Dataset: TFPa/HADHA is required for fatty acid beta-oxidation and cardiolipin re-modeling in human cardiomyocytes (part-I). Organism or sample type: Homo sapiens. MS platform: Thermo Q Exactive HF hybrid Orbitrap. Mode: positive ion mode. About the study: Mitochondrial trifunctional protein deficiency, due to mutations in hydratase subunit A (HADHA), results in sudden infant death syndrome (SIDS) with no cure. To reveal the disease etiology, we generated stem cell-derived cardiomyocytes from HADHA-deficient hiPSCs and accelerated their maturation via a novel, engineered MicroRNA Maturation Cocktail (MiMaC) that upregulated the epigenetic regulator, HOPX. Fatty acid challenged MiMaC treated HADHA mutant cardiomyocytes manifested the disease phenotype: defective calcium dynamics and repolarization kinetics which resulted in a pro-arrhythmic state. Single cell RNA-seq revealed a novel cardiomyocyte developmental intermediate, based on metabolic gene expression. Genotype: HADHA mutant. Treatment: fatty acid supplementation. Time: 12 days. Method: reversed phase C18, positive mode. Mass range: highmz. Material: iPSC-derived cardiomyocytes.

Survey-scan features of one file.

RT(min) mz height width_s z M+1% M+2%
10.79 1880.5346 4.7e4 5 - - -
10.79 1968.4272 4.6e4 3 1 72 -
10.79 1561.3826 4.2e4 3 - - -
10.79 1775.5506 3.4e5 6 - - -
10.79 1895.6068 2.3e5 7 - - -
10.79 1723.5164 2.3e5 5 - - -
10.79 1696.4977 1.2e5 5 - - -
10.79 1792.8358 5.4e4 2 1 120 -
10.79 1882.4502 4.4e4 3 1 136 -
10.80 1908.4673 4.5e4 4 1 133 -
10.80 1748.5299 2.8e5 5 1 118 -
10.80 1774.5474 2.6e5 5 - - -
10.80 1722.5141 2.2e5 4 - - -
10.80 1894.6035 2.0e5 6 - - -
10.80 1697.5001 1.2e5 5 - - -
10.80 1879.5330 9.3e4 6 - - -
10.80 1936.4896 6.5e4 7 1 80 -
10.80 1884.4559 5.7e4 4 1 106 -
10.82 1935.4869 4.8e4 7 - - -
10.82 1585.3902 4.6e4 5 - - -
10.83 1728.5186 7.0e4 8 1 97 65
10.83 1921.6239 9.9e4 7 - - -
10.83 1791.5401 4.4e4 1 - - -
10.84 1800.5642 1.4e5 7 - - -
10.84 1611.4066 4.4e4 3 1 61 21
10.84 1672.4980 7.1e4 5 1 98 57
10.84 1298.0487 4.6e4 5 - - -
10.85 1698.5112 1.3e5 7 - - -
10.85 1780.5521 1.1e5 4 1 106 -
10.85 1920.6221 7.2e4 7 - - -
10.87 1816.6359 1.5e5 3 1 27 -
10.87 1905.5450 6.1e4 5 - - -
10.88 1839.6332 5.5e5 5 1 130 84
10.88 1759.5723 2.2e5 3 1 119 -
10.88 1699.5167 1.5e5 5 1 59 32
10.88 1930.5655 8.9e4 6 - - -
10.88 1733.5511 7.2e4 6 1 114 -
10.88 1781.6422 7.1e4 1 1 37 -
10.88 1962.5068 6.1e4 4 - - -
10.88 1989.5241 5.3e4 7 - - -
